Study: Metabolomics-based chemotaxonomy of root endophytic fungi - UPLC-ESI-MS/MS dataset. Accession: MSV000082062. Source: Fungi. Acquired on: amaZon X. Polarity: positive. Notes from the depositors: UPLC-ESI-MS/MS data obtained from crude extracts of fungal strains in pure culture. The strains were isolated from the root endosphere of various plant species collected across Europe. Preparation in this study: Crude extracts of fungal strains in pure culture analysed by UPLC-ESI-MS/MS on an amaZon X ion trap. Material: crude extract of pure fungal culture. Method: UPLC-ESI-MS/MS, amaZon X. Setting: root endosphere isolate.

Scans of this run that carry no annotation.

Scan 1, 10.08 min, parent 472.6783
mz,Height
274.025,0.027
316.156,0.115
317.201,0.028
436.228,0.029
454.241,1.000
455.230,0.340
456.270,0.078

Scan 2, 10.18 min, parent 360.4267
mz,Height
130.060,0.024
156.069,0.037
170.062,0.027
175.133,0.113
176.133,0.028
177.189,0.083
186.043,0.061
203.166,0.021
205.155,0.040
231.220,0.025
332.204,0.322
333.226,0.071
342.158,1.000
343.150,0.210

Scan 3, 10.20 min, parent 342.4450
mz,Height
142.072,0.149
159.020,0.116
173.109,0.170
187.122,0.135
213.094,0.286
224.065,0.141
227.182,0.122
246.063,0.137
274.061,0.183
281.102,0.113
283.059,0.243
286.105,0.402
288.088,1.000
289.046,0.151
300.120,0.675
312.161,0.123
324.177,0.113
325.094,0.128

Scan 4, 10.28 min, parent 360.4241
mz,Height
130.048,0.032
156.058,0.025
170.089,0.052
175.180,0.129
177.161,0.087
178.170,0.021
186.073,0.060
205.157,0.025
231.190,0.023
290.113,0.020
314.215,0.021
332.181,0.329
333.174,0.052
342.165,1.000
343.165,0.244

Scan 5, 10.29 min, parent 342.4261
mz,Height
142.038,0.086
170.039,0.080
173.112,0.093
187.158,0.119
213.087,0.238
224.092,0.110
227.169,0.117
234.062,0.101
255.139,0.091
274.135,0.136
281.100,0.077
283.110,0.191
286.132,0.215
288.117,1.000
289.103,0.135
300.091,0.589
301.088,0.096
324.111,0.107

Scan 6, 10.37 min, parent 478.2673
mz,Height
191.972,1.000
217.992,0.384
247.037,0.192
248.025,0.241
259.978,0.167
270.019,0.296
272.025,0.234
285.941,0.169
298.064,0.133
311.994,0.306
336.059,0.430
338.077,0.173
354.067,0.887
355.186,0.129
356.106,0.362
458.297,0.154
460.247,0.514
461.173,0.164

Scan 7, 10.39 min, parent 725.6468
mz,Height
349.288,0.055
405.328,0.221
406.285,0.048
417.359,0.058
423.296,0.534
435.270,1.000
436.252,0.208
453.249,0.448
454.345,0.100
677.180,0.138
677.479,0.110
693.285,0.073
694.881,0.157
695.446,0.759
696.394,0.470
706.299,0.053
707.532,0.209
708.287,0.051

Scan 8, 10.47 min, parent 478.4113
mz,Height
192.006,1.000
218.020,0.391
247.035,0.206
248.005,0.279
260.034,0.179
270.012,0.349
286.035,0.162
298.075,0.213
312.038,0.307
336.082,0.313
338.087,0.202
354.103,0.840
355.111,0.173
356.101,0.467
357.088,0.118
458.350,0.124
460.194,0.708
461.163,0.227

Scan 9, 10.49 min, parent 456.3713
mz,Height
228.225,0.204
229.219,0.062
231.201,0.115
232.088,0.154
233.076,0.027
258.116,0.036
288.066,0.032
292.083,0.033
294.133,0.033
300.090,0.039
326.123,0.029
340.101,0.026
382.175,0.026
414.101,0.056
436.222,0.065
437.271,0.037
438.230,1.000
439.229,0.287

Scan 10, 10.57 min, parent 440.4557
mz,Height
204.045,0.027
216.010,0.160
217.026,0.028
230.008,0.023
242.057,0.043
272.059,0.066
284.107,0.055
286.045,0.029
300.113,0.025
310.091,0.035
326.181,0.041
422.264,1.000
423.239,0.289
424.262,0.037

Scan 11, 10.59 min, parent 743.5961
mz,Height
395.124,0.096
435.259,0.137
537.076,0.096
539.220,0.333
540.190,0.118
551.200,0.116
567.190,0.149
569.188,0.630
570.208,0.186
620.183,0.095
661.411,0.101
683.273,0.170
695.338,0.147
713.325,1.000
714.314,0.386
715.235,0.118
725.326,0.181
726.387,0.094

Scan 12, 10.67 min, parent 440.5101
mz,Height
203.997,0.025
216.002,0.174
242.041,0.047
272.108,0.075
284.106,0.059
286.065,0.043
300.049,0.031
315.118,0.075
326.134,0.027
421.276,0.045
422.233,1.000
423.214,0.292

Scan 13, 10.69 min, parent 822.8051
mz,Height
384.143,0.245
385.145,0.063
400.160,0.220
402.192,0.046
545.201,0.071
561.186,0.161
562.250,0.056
563.234,0.078
599.271,0.071
603.168,0.065
645.247,0.164
646.226,0.047
661.262,0.549
662.295,0.170
663.251,1.000
764.283,0.903
765.261,0.271
766.284,0.089

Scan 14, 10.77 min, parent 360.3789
mz,Height
156.048,0.048
170.017,0.043
175.148,0.153
177.158,0.109
186.079,0.048
205.145,0.045
231.156,0.024
314.100,0.021
332.195,0.338
333.145,0.081
342.158,1.000
343.161,0.201

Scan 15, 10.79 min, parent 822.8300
mz,Height
266.089,0.109
282.114,0.059
384.156,0.669
385.163,0.136
400.158,0.395
401.119,0.070
402.146,0.057
545.177,0.170
546.150,0.055
561.149,0.261
562.185,0.068
645.212,0.384
646.234,0.110
661.257,1.000
662.258,0.271
663.294,0.307
764.319,0.436
765.242,0.130

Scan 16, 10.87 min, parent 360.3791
mz,Height
119.104,0.020
130.091,0.025
156.086,0.030
163.136,0.020
170.066,0.075
175.141,0.159
176.127,0.028
177.182,0.103
178.104,0.023
186.077,0.052
203.159,0.029
205.185,0.036
290.145,0.023
314.135,0.025
332.177,0.345
333.207,0.080
342.173,1.000
343.152,0.214

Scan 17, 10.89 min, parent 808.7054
mz,Height
266.088,0.134
384.136,0.198
386.137,0.337
387.118,0.089
404.128,0.108
463.173,0.056
545.237,0.081
547.176,0.062
563.206,0.238
564.213,0.053
585.294,0.072
603.207,0.130
604.195,0.060
647.223,0.836
648.189,0.287
764.297,1.000
765.262,0.369
766.312,0.102

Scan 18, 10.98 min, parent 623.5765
mz,Height
259.075,0.146
301.235,0.063
345.201,0.617
346.171,0.138
378.165,0.079
406.225,0.074
424.184,0.687
425.168,0.164
464.276,0.155
491.245,0.246
492.327,0.143
509.269,0.083
510.240,0.805
511.245,0.219
537.262,1.000
538.243,0.284
595.269,0.099
596.309,0.068

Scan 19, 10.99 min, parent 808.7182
mz,Height
266.049,0.086
384.076,0.069
386.147,0.230
387.133,0.088
436.274,0.064
463.150,0.061
563.183,0.152
603.247,0.136
609.232,0.254
647.256,1.000
648.284,0.440
649.251,0.111
696.195,0.084
696.511,0.093
726.438,0.266
764.307,0.734
765.303,0.230
789.383,0.063

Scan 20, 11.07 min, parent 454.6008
mz,Height
218.054,0.029
230.055,0.327
231.032,0.052
244.119,0.026
256.067,0.135
258.142,0.026
286.115,0.082
298.115,0.080
314.115,0.046
340.153,0.044
342.070,0.022
436.265,1.000
437.234,0.336
438.259,0.099

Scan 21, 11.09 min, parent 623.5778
mz,Height
259.087,0.172
345.155,0.481
346.173,0.079
378.217,0.096
424.175,0.806
425.154,0.156
464.289,0.138
491.251,0.186
492.269,0.160
509.250,0.119
510.261,0.842
511.278,0.166
537.276,1.000
538.242,0.295
595.294,0.157
596.304,0.094
604.261,0.167
606.296,0.107

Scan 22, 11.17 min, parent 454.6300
mz,Height
230.067,0.345
231.142,0.165
249.143,0.086
251.139,0.110
256.043,0.156
267.132,0.160
269.131,0.106
286.091,0.067
298.073,0.091
314.155,0.085
375.288,0.410
393.273,0.883
394.341,0.155
414.145,0.071
422.267,0.125
436.249,1.000
437.272,0.313
438.228,0.474

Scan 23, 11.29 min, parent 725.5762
mz,Height
251.154,0.051
377.292,0.041
393.294,0.039
405.311,0.171
409.290,0.041
417.276,0.180
418.301,0.048
423.370,0.107
435.291,1.000
436.327,0.243
453.290,0.618
454.294,0.148
677.450,0.053
689.522,0.062
695.381,0.115
696.103,0.043
707.511,0.202
708.510,0.088

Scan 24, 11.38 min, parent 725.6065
mz,Height
377.223,0.040
399.280,0.061
405.291,0.123
406.283,0.037
417.242,0.151
423.286,0.119
435.287,1.000
436.271,0.229
453.260,0.650
454.316,0.126
689.419,0.055
690.625,0.040
695.113,0.037
695.437,0.047
705.489,0.037
707.479,0.180
708.026,0.052
708.404,0.072

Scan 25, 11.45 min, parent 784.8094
mz,Height
234.123,0.107
244.080,0.519
245.112,0.073
262.080,1.000
263.044,0.079
280.078,0.059
362.143,0.154
495.152,0.080
523.204,0.205
524.217,0.073
540.756,0.046
541.145,0.161
542.184,0.031
623.207,0.084
624.348,0.044
656.269,0.033
756.297,0.103
757.383,0.049

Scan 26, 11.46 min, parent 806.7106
mz,Height
266.091,0.121
284.090,0.053
384.138,0.917
385.124,0.259
386.123,0.033
402.181,0.038
545.220,0.417
546.198,0.138
547.154,0.029
563.270,0.030
645.241,1.000
646.262,0.350
647.224,0.085

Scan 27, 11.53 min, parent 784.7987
mz,Height
234.150,0.086
244.114,0.497
245.076,0.089
262.110,1.000
263.115,0.105
362.149,0.148
363.122,0.030
441.168,0.026
495.265,0.051
523.213,0.218
523.954,0.028
524.223,0.059
541.059,0.178
542.191,0.032
623.173,0.053
624.222,0.052
756.325,0.124
757.474,0.030

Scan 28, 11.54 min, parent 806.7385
mz,Height
266.077,0.101
267.085,0.032
284.094,0.066
384.145,0.902
385.102,0.207
386.132,0.033
402.149,0.052
545.205,0.444
546.197,0.117
563.265,0.021
645.242,1.000
646.215,0.307
647.265,0.064

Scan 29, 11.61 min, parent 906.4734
mz,Height
555.147,0.039
581.053,0.045
612.397,0.040
660.959,0.047
691.834,0.117
727.304,0.124
729.559,0.047
747.481,0.055
784.361,0.049
807.703,0.037
824.519,0.121
824.993,0.109
825.537,1.000
826.600,0.707
858.054,0.035
858.286,0.084
876.584,0.034
886.459,0.041

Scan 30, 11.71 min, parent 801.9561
mz,Height
784.366,1.000
785.290,0.537

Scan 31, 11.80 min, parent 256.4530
mz,Height
100.120,0.089
102.122,1.000
109.050,0.047
111.027,0.098
114.132,0.043
116.138,0.365
130.147,0.293
135.140,0.098
138.990,0.041
144.128,0.208
149.153,0.085
158.132,0.222
172.190,0.254
177.140,0.040
186.196,0.291
200.092,0.188
237.272,0.039
238.228,0.064

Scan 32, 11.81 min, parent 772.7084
mz,Height
232.126,0.036
266.079,0.120
267.121,0.026
284.118,0.052
350.208,0.326
351.205,0.089
384.137,0.807
385.148,0.172
402.157,0.028
511.251,0.333
512.242,0.098
545.224,0.141
546.186,0.043
611.263,1.000
612.263,0.261
613.280,0.045
645.229,0.422
646.217,0.152

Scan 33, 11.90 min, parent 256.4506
mz,Height
102.089,1.000
107.070,0.052
109.097,0.109
116.128,0.390
121.082,0.037
128.103,0.035
130.020,0.080
135.175,0.052
144.144,0.168
170.084,0.040
172.205,0.121
186.185,0.190
191.178,0.040
200.158,0.112
214.195,0.090
219.187,0.073
237.158,0.050
239.272,0.043

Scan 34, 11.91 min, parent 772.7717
mz,Height
232.109,0.029
266.093,0.104
284.167,0.026
350.169,0.371
351.178,0.077
384.173,0.881
385.166,0.230
402.201,0.042
511.256,0.300
512.203,0.088
545.207,0.153
546.155,0.035
611.256,1.000
612.271,0.272
613.256,0.044
645.252,0.402
646.235,0.123
647.238,0.027

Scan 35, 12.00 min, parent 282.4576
mz,Height
107.129,0.052
121.156,0.066
123.155,0.052
135.150,0.145
137.160,0.063
149.126,0.147
151.154,0.082
163.177,0.148
165.176,0.042
170.188,0.033
177.134,0.074
181.161,0.041
191.133,0.093
212.139,0.032
247.246,1.000
248.205,0.173
265.211,0.707
266.204,0.109

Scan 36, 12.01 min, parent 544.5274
mz,Height
159.077,0.029
173.068,0.037
175.119,0.118
198.980,0.022
213.131,0.038
241.127,0.031
251.144,0.031
267.128,0.046
269.143,0.106
375.312,0.024
377.278,1.000
378.285,0.338
379.353,0.024
393.287,0.265
394.379,0.052
411.299,0.211
412.281,0.037
526.268,0.046

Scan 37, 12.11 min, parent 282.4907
mz,Height
109.118,0.078
121.105,0.060
123.131,0.070
125.041,0.045
128.053,0.042
135.124,0.145
137.111,0.044
149.128,0.156
151.109,0.081
163.159,0.207
165.126,0.055
167.159,0.038
177.153,0.127
191.166,0.070
247.203,1.000
248.205,0.136
265.208,0.755
266.226,0.129

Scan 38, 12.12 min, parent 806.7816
mz,Height
266.104,0.143
284.106,0.028
384.131,0.847
385.176,0.175
386.138,0.029
402.188,0.061
545.204,0.388
546.185,0.102
645.261,1.000
646.258,0.361
647.224,0.060

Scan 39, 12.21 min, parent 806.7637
mz,Height
266.085,0.115
284.110,0.059
384.146,0.768
385.121,0.168
386.187,0.042
402.173,0.055
545.223,0.354
546.182,0.094
645.230,1.000
646.227,0.285
647.261,0.054

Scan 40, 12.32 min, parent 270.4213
mz,Height
102.089,1.000
116.118,0.475
125.117,0.073
130.124,0.078
135.050,0.091
142.023,0.074
144.063,0.224
149.089,0.345
170.053,0.082
172.178,0.290
173.022,0.148
186.152,0.150
214.248,0.400
215.178,0.081
232.993,0.326
234.272,0.096
251.195,0.193
252.133,0.127

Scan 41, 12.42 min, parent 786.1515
mz,Height
244.107,0.114
246.124,0.057
262.159,0.144
266.080,0.146
284.113,0.048
364.197,0.505
365.161,0.055
384.144,0.909
385.171,0.179
525.253,0.357
526.244,0.120
545.233,0.174
546.220,0.043
625.260,1.000
626.268,0.242
627.271,0.044
645.250,0.392
646.249,0.098

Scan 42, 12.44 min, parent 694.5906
mz,Height
317.243,0.160
319.237,0.188
335.170,0.349
336.192,0.132
337.184,0.177
382.184,0.654
383.143,0.166
446.212,0.186
470.163,0.237
551.448,0.124
632.393,0.373
646.402,0.159
658.379,0.170
664.374,0.617
665.338,0.271
674.306,0.152
676.346,1.000
677.397,0.446

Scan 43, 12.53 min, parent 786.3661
mz,Height
234.128,0.120
244.107,0.814
262.114,1.000
263.081,0.221
362.190,0.136
364.186,0.232
384.151,0.685
385.110,0.102
523.234,0.231
525.201,0.197
541.090,0.197
545.157,0.106
623.261,0.112
625.262,0.693
626.232,0.197
645.222,0.262
766.440,0.105
784.262,0.217

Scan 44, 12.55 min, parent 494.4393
mz,Height
196.072,0.053
229.076,0.028
234.079,0.020
259.080,0.023
355.235,0.027
382.152,1.000
383.154,0.217
384.223,0.023
391.232,0.027
408.275,0.040
409.241,0.027
458.187,0.040
475.301,0.071
476.164,0.137
477.313,0.098
478.184,0.020
483.712,0.025

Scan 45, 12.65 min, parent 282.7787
mz,Height
107.091,0.038
109.142,0.056
121.092,0.110
125.108,0.038
128.143,0.039
135.131,0.116
149.147,0.173
151.166,0.042
153.166,0.041
163.120,0.120
165.183,0.042
177.157,0.118
191.141,0.064
212.092,0.040
247.201,1.000
248.205,0.172
265.198,0.725
266.230,0.081

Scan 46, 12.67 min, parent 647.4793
mz,Height
220.116,0.816
280.082,0.380
318.216,1.000
319.222,0.254
320.252,0.620
332.217,0.483
334.221,0.573
336.189,0.251
348.193,0.274
350.203,1.000
351.175,0.545
352.224,0.263
365.211,0.418
377.204,0.217
490.319,0.191
519.333,0.259
628.305,0.193
629.248,0.203

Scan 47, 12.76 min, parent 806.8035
mz,Height
266.100,0.104
267.081,0.023
284.103,0.046
384.143,0.872
385.170,0.159
386.109,0.036
402.176,0.052
545.196,0.342
546.186,0.099
563.180,0.020
645.231,1.000
646.212,0.316
647.274,0.049

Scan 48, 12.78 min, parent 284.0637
mz,Height
102.141,0.415
111.041,0.158
116.103,0.197
130.031,0.080
135.074,0.148
139.166,0.109
149.098,0.184
151.065,0.136
153.176,0.085
163.134,0.122
177.015,0.107
185.175,0.081
186.127,0.126
200.144,0.118
247.215,0.957
248.211,0.158
265.213,1.000
266.229,0.261

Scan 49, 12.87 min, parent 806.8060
mz,Height
266.076,0.111
267.099,0.021
284.111,0.057
384.131,0.907
385.125,0.183
386.238,0.023
402.158,0.051
545.195,0.357
546.206,0.107
563.205,0.021
623.452,0.021
645.243,1.000
646.231,0.320
647.173,0.046

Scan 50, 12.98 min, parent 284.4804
mz,Height
102.108,1.000
109.147,0.061
111.076,0.093
116.097,0.324
121.106,0.159
125.063,0.068
130.130,0.212
135.137,0.112
144.146,0.193
158.168,0.145
172.106,0.154
186.156,0.156
200.173,0.230
214.169,0.239
228.204,0.213
242.161,0.128
247.153,0.068
265.200,0.120

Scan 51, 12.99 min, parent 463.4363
mz,Height
194.080,0.324
195.065,0.045
303.192,0.111
307.314,0.046
309.269,0.059
318.246,0.064
320.230,0.071
355.178,0.956
356.194,0.222
427.334,0.066
430.257,1.000
431.251,0.319
432.236,0.063
443.335,0.063
444.217,0.075
445.278,0.149
446.317,0.115
447.240,0.114

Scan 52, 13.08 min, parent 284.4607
mz,Height
102.116,0.562
111.079,0.097
114.099,0.105
116.110,0.142
123.061,0.065
144.107,0.057
149.155,0.182
158.091,0.069
163.041,0.081
167.122,0.065
186.157,0.110
195.078,0.064
214.132,0.180
226.148,0.077
247.245,0.562
248.209,0.201
265.239,1.000
266.241,0.094

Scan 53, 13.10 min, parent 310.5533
mz,Height
107.131,0.054
109.142,0.078
121.112,0.081
123.129,0.065
135.113,0.119
137.125,0.074
149.130,0.135
163.135,0.085
170.125,0.056
177.145,0.088
191.192,0.083
205.155,0.061
212.180,0.055
240.146,0.055
275.255,1.000
276.267,0.210
293.248,0.902
294.258,0.187

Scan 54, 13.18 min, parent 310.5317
mz,Height
109.110,0.081
111.141,0.081
123.125,0.117
125.101,0.061
135.110,0.123
139.114,0.065
149.092,0.126
163.183,0.113
177.147,0.081
191.173,0.071
205.186,0.096
212.199,0.053
240.249,0.069
254.234,0.068
275.236,0.971
276.254,0.191
293.255,1.000
294.213,0.183

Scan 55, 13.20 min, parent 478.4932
mz,Height
191.986,0.936
217.984,0.490
246.987,0.281
248.008,0.378
259.936,0.141
270.016,0.372
272.031,0.142
285.952,0.163
309.225,0.143
312.026,0.402
314.068,0.154
328.038,0.167
336.086,0.401
338.099,0.204
354.097,1.000
356.085,0.486
460.193,0.616
461.252,0.275

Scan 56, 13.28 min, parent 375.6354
mz,Height
157.117,0.148
195.061,0.080
209.069,0.115
211.125,0.054
221.175,0.054
223.094,0.270
224.064,0.054
234.119,0.060
235.166,0.071
249.125,1.000
250.140,0.341
251.146,0.755
252.099,0.130
263.142,0.064
277.152,0.181
278.142,0.049
291.150,0.121
305.155,0.075

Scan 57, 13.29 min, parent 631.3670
mz,Height
220.087,0.084
236.112,0.117
262.186,0.098
276.101,0.455
318.218,0.490
319.207,0.098
320.225,0.107
332.181,0.167
334.213,1.000
335.192,0.179
336.250,0.204
347.147,0.083
461.357,0.236
475.259,0.111
487.377,0.292
488.328,0.132
595.335,0.072
611.410,0.090

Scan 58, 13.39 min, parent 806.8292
mz,Height
266.087,0.106
284.097,0.044
384.146,0.840
385.162,0.239
386.229,0.031
402.177,0.068
545.203,0.381
546.172,0.126
547.246,0.026
645.257,1.000
646.215,0.346
647.223,0.064
786.490,0.021

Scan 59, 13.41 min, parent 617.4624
mz,Height
318.170,0.595
319.207,0.347
320.207,0.486
321.193,0.093
334.177,0.744
335.201,0.281
336.166,1.000
337.165,0.159
338.082,0.096
361.214,0.104
472.172,0.103
487.280,0.104
499.245,0.133
597.388,0.138
598.391,0.142
600.170,0.073
600.389,0.078
615.480,0.178

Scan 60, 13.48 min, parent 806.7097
mz,Height
266.059,0.111
267.091,0.024
284.101,0.042
384.134,0.783
385.161,0.210
386.127,0.021
402.174,0.040
545.213,0.368
546.197,0.108
645.266,1.000
646.236,0.304
647.200,0.041
790.556,0.020
